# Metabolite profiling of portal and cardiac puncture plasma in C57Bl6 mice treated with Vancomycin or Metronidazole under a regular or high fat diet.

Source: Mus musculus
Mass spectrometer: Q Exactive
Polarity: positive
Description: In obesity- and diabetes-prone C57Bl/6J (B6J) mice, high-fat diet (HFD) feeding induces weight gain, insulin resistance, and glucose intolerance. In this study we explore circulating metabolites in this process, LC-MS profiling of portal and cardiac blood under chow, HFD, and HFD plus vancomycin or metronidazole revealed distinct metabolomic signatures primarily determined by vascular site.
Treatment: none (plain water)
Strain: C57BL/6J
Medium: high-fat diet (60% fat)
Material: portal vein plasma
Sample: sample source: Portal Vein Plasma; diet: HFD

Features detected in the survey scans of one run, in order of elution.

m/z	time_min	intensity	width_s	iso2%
240.179	7.23	1.9e5	21	-
746.620	7.23	1.6e5	4	-
244.051	7.23	1.4e5	3	-
729.584	7.23	1.5e6	4	-
364.103	7.23	1.6e5	6	-
123.091	7.24	5.0e5	2	-
102.127	7.24	2.3e6	2	-
753.580	7.24	4.6e5	4	-
751.564	7.24	2.4e5	4	-
717.584	7.26	3.4e5	5	10
78.171	7.26	2.2e5	1	-
314.230	7.26	1.5e5	5	-
114.091	7.27	7.0e5	6	-
123.091	7.27	9.0e5	2	-
114.091	7.29	8.6e5	1	-
78.283	7.29	2.4e5	1	-
171.148	7.29	1.7e6	5	-
116.106	7.29	1.5e6	1	-
78.173	7.29	8.7e5	4	-
78.172	7.29	6.2e5	2	-
90.976	7.29	5.4e5	2	-
78.284	7.30	3.6e5	3	-
726.052	7.30	2.5e5	3	-
78.283	7.30	2.4e5	4	-
443.294	7.30	2.4e5	3	-
741.523	7.30	2.0e5	4	17
165.112	7.30	1.9e5	21	-
245.221	7.30	1.7e5	3	-
236.163	7.30	2.1e5	3	-
184.072	7.30	6.5e5	13	-
343.283	7.30	1.5e5	5	-
357.233	7.31	2.1e5	4	-
77.949	7.31	1.4e5	4	-
719.564	7.31	2.6e5	4	-
696.431	7.31	1.5e5	4	-
390.730	7.31	1.4e5	4	-
90.976	7.32	1.3e6	1	-
780.451	7.32	2.5e5	3	10
689.553	7.33	1.7e6	3	9
399.243	7.33	1.0e6	3	-
85.075	7.33	1.7e5	3	-
81.017	7.34	2.5e5	3	-
723.534	7.35	1.3e6	2	-
793.536	7.35	6.7e5	6	11
711.534	7.36	1.1e6	2	13
675.537	7.36	3.5e5	4	-
779.521	7.36	2.4e5	2	-
401.721	7.36	2.4e5	3	-
785.407	7.36	1.7e5	3	-
697.519	7.36	7.5e5	2	7
791.521	7.36	2.2e5	4	-
242.924	7.36	1.9e5	4	-
404.198	7.36	1.8e5	1	-
765.505	7.37	1.8e5	2	-
232.114	7.37	1.5e5	2	-
103.130	7.38	2.4e5	24	-
158.970	7.39	4.5e5	3	-
363.927	7.39	2.5e6	7	3
636.875	7.39	5.0e5	6	-
669.366	7.39	4.4e5	6	-
600.878	7.39	3.8e5	5	-
226.968	7.39	3.0e5	3	-
277.096	7.39	2.3e5	6	-
132.002	7.39	1.5e6	7	-
101.002	7.39	2.8e5	3	-
237.073	7.39	1.7e5	4	-
737.352	7.40	7.8e5	5	-
160.967	7.40	6.1e5	6	-
736.850	7.40	2.4e6	6	-
668.864	7.40	1.5e6	6	-
135.002	7.40	6.0e5	7	-
771.345	7.40	5.8e5	6	-
70.540	7.40	3.9e5	6	-
78.094	7.40	3.4e5	6	-
85.648	7.40	2.4e5	6	-
70.539	7.40	2.2e5	6	-
78.092	7.40	2.0e5	6	-
635.372	7.40	2.0e5	3	-
372.043	7.40	1.4e5	4	-
236.070	7.41	1.3e6	6	-
568.889	7.41	6.6e5	6	-
105.042	7.41	5.7e5	7	-
296.941	7.41	4.6e5	6	-
185.114	7.41	4.1e5	7	-
157.083	7.41	2.5e5	4	-
176.974	7.41	1.7e5	2	-
432.915	7.42	1.1e6	6	-
202.179	7.42	7.5e5	4	-
199.989	7.42	3.1e5	6	-
259.073	7.42	2.2e5	2	-
499.901	7.43	2.0e6	6	-
159.966	7.43	1.7e6	7	-
567.888	7.43	1.4e6	6	-
92.980	7.43	5.7e5	6	-
270.975	7.43	2.6e5	6	-
669.866	7.43	1.6e5	3	-
304.057	7.43	1.9e5	6	-
703.358	7.43	5.6e5	5	-
146.091	7.43	1.5e5	2	-
704.861	7.44	4.7e5	6	-
158.957	7.44	5.1e5	5	-
737.854	7.44	3.0e5	2	-
294.930	7.44	2.2e5	2	-
640.373	7.44	1.4e5	6	-
104.106	7.45	8.4e5	5	-
160.091	7.45	1.6e5	6	-
630.442	7.46	4.6e5	5	-
158.958	7.46	4.2e5	2	-
698.427	7.46	1.8e5	3	-
608.461	7.46	2.1e5	5	-
321.085	7.46	1.9e5	2	-
102.127	7.47	2.2e6	1	-
261.129	7.47	2.7e5	6	-
725.550	7.47	2.5e5	3	-
305.155	7.47	1.6e5	3	-
217.103	7.47	6.6e5	12	-
299.104	7.47	3.7e5	2	-
173.077	7.47	8.1e5	7	-
168.037	7.47	1.5e5	2	-
118.122	7.48	3.6e5	4	-
164.067	7.48	1.8e5	3	-
628.426	7.48	1.8e5	3	-
780.543	7.48	1.7e5	3	-
145.107	7.49	9.1e5	3	-
72.080	7.50	1.5e6	1	-
242.924	7.50	2.3e5	6	-
606.445	7.50	1.7e5	4	-
423.734	7.51	2.1e5	5	-
433.997	7.51	5.7e5	3	-
366.009	7.51	5.4e5	3	-
75.099	7.51	6.6e5	14	-
569.971	7.51	1.7e5	2	-
501.984	7.52	3.6e5	3	-
261.142	7.52	2.9e5	3	-
379.246	7.52	2.7e5	3	-
385.143	7.52	1.6e5	5	-
119.089	7.52	1.6e6	2	-
230.036	7.52	1.4e6	3	-
421.256	7.52	8.9e5	5	-
580.429	7.52	8.1e5	3	8
602.412	7.52	4.3e5	3	-
222.147	7.52	3.6e5	3	-
142.085	7.52	3.3e5	8	-
437.083	7.52	2.4e5	3	-
505.070	7.52	2.2e5	3	-
369.095	7.53	1.1e6	3	-
301.109	7.53	7.4e5	2	-
100.075	7.53	1.9e5	16	-
787.660	7.53	1.5e5	7	-
119.089	7.53	2.0e6	2	-
440.169	7.53	1.6e5	2	-
178.023	7.54	1.6e5	3	-
377.146	7.54	6.8e5	3	-
125.129	7.54	5.2e5	2	-
309.159	7.54	4.3e5	3	-
174.123	7.54	2.7e5	3	-
758.562	7.54	2.5e5	11	-
448.219	7.54	1.9e5	2	-
306.073	7.55	1.0e6	4	-
238.086	7.55	4.7e5	3	-
572.366	7.55	3.8e5	3	-
550.384	7.55	3.5e5	3	-
141.065	7.55	2.9e5	3	-
592.331	7.55	2.3e5	5	-
169.093	7.55	1.5e5	3	-
445.133	7.55	1.4e5	3	-
130.085	7.55	8.7e5	5	-
786.593	7.55	2.2e5	6	-
293.111	7.55	1.6e5	3	-
385.196	7.55	1.5e5	3	-
100.111	7.57	1.8e5	15	-
658.304	7.57	4.8e5	3	-
578.414	7.57	2.6e5	4	-
118.122	7.58	1.5e6	3	-
470.157	7.58	3.4e5	3	-
81.017	7.58	2.6e5	18	-
402.169	7.58	8.8e5	3	-
148.096	7.58	8.4e5	6	-
195.002	7.58	2.4e5	5	-
538.144	7.58	1.4e5	3	-
132.101	7.59	1.1e6	1	-
105.110	7.59	6.9e5	2	-
606.291	7.59	3.4e5	2	-
164.929	7.59	2.1e6	2	-
614.335	7.59	3.2e5	4	-
300.902	7.59	1.8e5	4	-
173.020	7.59	5.7e5	5	-
140.999	7.59	2.6e5	10	-
216.983	7.59	2.1e5	4	-
463.269	7.59	1.5e5	3	-
574.380	7.60	6.6e5	4	-
232.916	7.60	5.4e5	5	-
548.370	7.60	4.9e5	4	-
195.122	7.60	4.8e5	10	-
139.122	7.60	2.6e5	13	-
103.130	7.60	2.4e5	14	-
284.887	7.60	2.0e5	4	-
164.929	7.61	2.4e6	3	-
260.184	7.61	9.0e5	3	-
114.091	7.61	1.6e5	15	-
